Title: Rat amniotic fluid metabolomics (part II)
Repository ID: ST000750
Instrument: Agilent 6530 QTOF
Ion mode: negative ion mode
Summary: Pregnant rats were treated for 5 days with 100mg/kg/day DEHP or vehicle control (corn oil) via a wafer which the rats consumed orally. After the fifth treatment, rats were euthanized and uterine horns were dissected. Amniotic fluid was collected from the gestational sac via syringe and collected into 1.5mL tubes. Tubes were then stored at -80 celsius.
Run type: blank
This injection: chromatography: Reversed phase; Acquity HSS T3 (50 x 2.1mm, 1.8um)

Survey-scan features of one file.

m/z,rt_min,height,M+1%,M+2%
349.096,14.50,6.3e3,20,34
310.930,14.54,2.4e3,-,-
180.103,14.55,8.2e3,15,-
251.092,14.56,5.7e3,16,-
378.102,14.58,2.5e3,25,-
223.097,14.62,5.8e3,-,-
525.271,14.63,1.0e4,32,7
593.256,14.63,1.7e3,-,-
437.162,14.64,3.1e3,35,-
225.148,14.64,2.5e3,-,-
219.847,14.66,1.6e3,-,-
481.244,14.71,8.5e3,30,6
297.134,14.74,2.2e3,22,-
402.213,14.77,2.9e3,26,-
227.129,14.77,2.1e3,-,-
211.133,14.81,1.7e3,-,-
180.973,14.83,3.4e3,-,-
134.867,14.84,2.0e3,-,-
254.148,14.88,1.9e3,-,-
541.266,14.89,5.9e3,30,-
304.914,14.91,2.0e3,-,-
248.962,14.92,1.8e3,-,-
178.973,14.92,1.6e3,-,-
253.144,14.93,1.1e4,-,-
215.128,14.95,3.9e3,-,-
227.128,15.00,1.8e3,-,-
467.193,15.01,5.3e3,29,9
164.927,15.01,4.8e3,-,-
539.250,15.01,4.5e3,28,18
248.961,15.02,1.7e3,-,-
134.868,15.03,2.0e3,-,-
227.128,15.06,2.7e3,-,-
232.916,15.06,1.8e3,-,-
207.930,15.07,1.5e3,-,-
345.170,15.07,5.6e3,28,-
427.186,15.07,1.5e3,-,-
289.106,15.12,2.5e3,17,-
524.250,15.12,1.9e3,45,-
221.118,15.13,7.0e3,16,-
187.133,15.13,2.0e3,-,-
237.113,15.13,1.7e3,-,-
134.867,15.16,1.9e3,-,-
193.089,15.17,7.7e3,14,-
488.193,15.19,4.8e3,28,-
227.129,15.28,1.6e3,-,-
523.218,15.30,2.0e3,35,-
385.169,15.31,3.6e3,-,-
387.184,15.32,2.5e3,32,-
134.865,15.32,2.4e3,-,-
401.195,15.32,4.0e3,23,-
251.095,15.36,3.6e3,-,-
160.842,15.36,2.6e3,-,-
265.851,15.37,2.1e3,-,-
605.238,15.38,3.7e3,41,-
951.421,15.38,2.6e3,58,23
205.839,15.38,2.0e3,-,-
329.141,15.38,1.6e3,-,-
667.209,15.39,1.5e3,-,-
371.185,15.41,2.7e3,-,-
162.839,15.42,2.4e3,-,-
370.162,15.43,6.8e3,-,-
565.104,15.43,2.8e3,-,-
436.149,15.44,7.3e3,-,-
257.819,15.44,1.8e3,-,-
219.845,15.45,1.7e3,-,-
425.117,15.46,8.1e3,22,39
757.306,15.46,3.4e3,45,28
173.118,15.46,2.5e3,-,-
498.120,15.46,1.6e3,-,-
503.134,15.47,4.3e3,28,-
437.148,15.47,3.0e3,22,-
207.836,15.47,1.9e3,-,-
455.157,15.48,4.4e3,31,-
129.128,15.48,1.8e3,-,-
497.116,15.49,6.0e3,-,-
313.120,15.49,2.9e3,22,-
371.180,15.49,2.1e3,-,-
255.822,15.49,2.0e3,-,-
219.847,15.51,1.8e3,24,-
333.208,15.56,1.8e3,34,-
227.128,15.57,4.6e3,16,-
309.110,15.57,2.5e3,-,-
249.112,15.57,2.4e3,-,-
310.930,15.63,1.6e3,-,-
267.124,15.63,1.6e3,-,-
248.961,15.64,1.7e3,-,-
411.237,15.67,3.3e3,-,-
313.119,15.67,2.4e3,22,-
437.171,15.67,2.4e3,24,-
401.208,15.68,2.5e3,34,39
423.121,15.68,1.7e3,29,-
134.867,15.69,1.7e3,-,-
313.016,15.73,2.3e3,-,-
629.240,15.73,2.2e3,36,-
323.045,15.73,9.5e3,15,-
261.074,15.73,8.7e3,13,-
195.102,15.73,6.9e3,15,-
391.033,15.73,4.1e3,-,-
240.233,15.73,2.1e3,-,-
339.018,15.73,1.8e3,-,-
459.019,15.73,1.5e3,-,-
329.061,15.74,5.8e3,-,-
517.139,15.74,5.6e3,30,-
523.157,15.74,5.3e3,29,9
299.050,15.74,3.3e3,-,-
539.123,15.74,2.9e3,30,13
545.140,15.74,2.5e3,30,-
309.102,15.75,1.5e3,-,-
319.033,15.76,2.1e3,16,-
397.169,15.78,2.9e3,-,-
491.168,15.78,2.7e3,31,-
507.136,15.78,1.7e3,35,-
253.145,15.78,5.4e3,19,-
358.014,15.78,2.5e3,-,-
521.203,15.79,3.2e3,31,-
619.234,15.79,1.5e3,-,-
170.073,15.80,1.1e4,15,-
359.044,15.80,9.3e3,19,-
543.135,15.80,5.3e3,38,-
287.046,15.80,4.9e3,16,-
481.169,15.80,4.4e3,34,-
459.181,15.80,3.6e3,29,-
549.151,15.80,3.2e3,39,-
347.986,15.80,3.0e3,-,-
542.106,15.80,2.5e3,-,-
611.123,15.80,2.4e3,-,-
217.086,15.80,1.9e3,18,-
365.061,15.81,4.9e3,22,-
325.075,15.81,3.9e3,21,-
427.034,15.81,3.3e3,-,-
349.011,15.81,2.0e3,-,-
355.032,15.81,1.5e3,-,-
464.302,15.82,1.8e3,38,-
284.096,15.83,3.8e3,17,-
310.163,15.86,2.6e3,-,-
278.152,15.86,1.7e3,-,-
224.062,15.87,1.7e3,-,-
309.079,15.88,6.9e3,-,-
371.046,15.88,2.3e3,-,-
377.064,15.88,1.7e3,-,-
347.243,15.88,1.7e3,-,-
299.048,15.88,1.6e3,-,-
331.155,15.89,3.6e3,22,-
397.173,15.89,2.8e3,33,-
227.128,15.91,2.8e3,-,-
253.107,15.91,2.7e3,19,-
514.284,15.91,1.9e3,-,-
229.142,15.91,1.5e3,-,-
414.204,15.95,9.7e3,-,-
481.197,15.96,6.0e3,27,-
309.101,15.98,1.9e3,-,-
207.836,15.99,1.8e3,-,-
134.866,16.00,2.1e3,-,-
511.249,16.00,1.5e3,-,-
427.133,16.05,1.9e3,-,-
437.162,16.07,6.2e3,25,14
309.103,16.13,1.7e3,-,-
229.144,16.13,5.6e3,14,-
233.079,16.13,1.6e3,-,-
295.051,16.13,1.5e3,-,-
165.092,16.14,3.0e3,14,-
409.223,16.14,2.0e3,27,-
505.265,16.15,2.9e3,34,-
399.194,16.15,2.3e3,29,42
179.071,16.17,4.3e3,-,-
294.184,16.18,3.4e3,20,29
265.851,16.18,1.7e3,-,-
343.995,16.18,1.7e3,-,-
272.186,16.19,1.8e3,28,-
224.060,16.19,1.7e3,-,-
257.819,16.20,1.6e3,-,-
267.159,16.24,1.5e3,-,-
435.224,16.25,2.0e3,27,-
232.915,16.27,1.6e3,-,-
775.679,16.28,6.7e3,20,-
622.324,16.33,1.8e3,51,-
207.931,16.36,1.5e3,-,-
255.121,16.38,3.3e3,18,-
251.129,16.38,4.8e3,20,-
429.187,16.38,2.1e3,-,-
443.156,16.43,4.5e3,25,-
253.143,16.44,3.1e3,21,-
528.264,16.46,2.5e3,42,-
381.159,16.47,1.7e3,30,-
427.216,16.48,6.7e3,28,-
248.961,16.48,1.8e3,-,-
421.144,16.50,2.7e3,-,-
431.172,16.50,2.6e3,22,-
464.299,16.50,1.5e3,-,-
415.211,16.51,1.6e3,-,-
423.145,16.51,1.5e3,-,-
453.133,16.52,3.0e3,29,47
463.166,16.52,2.2e3,27,-
248.963,16.52,1.9e3,-,-
399.169,16.53,3.0e3,-,-
422.143,16.53,1.8e3,-,-
397.205,16.54,2.0e3,-,-
297.125,16.56,2.3e3,-,-
211.133,16.58,2.3e3,18,-
251.126,16.58,2.0e3,-,-
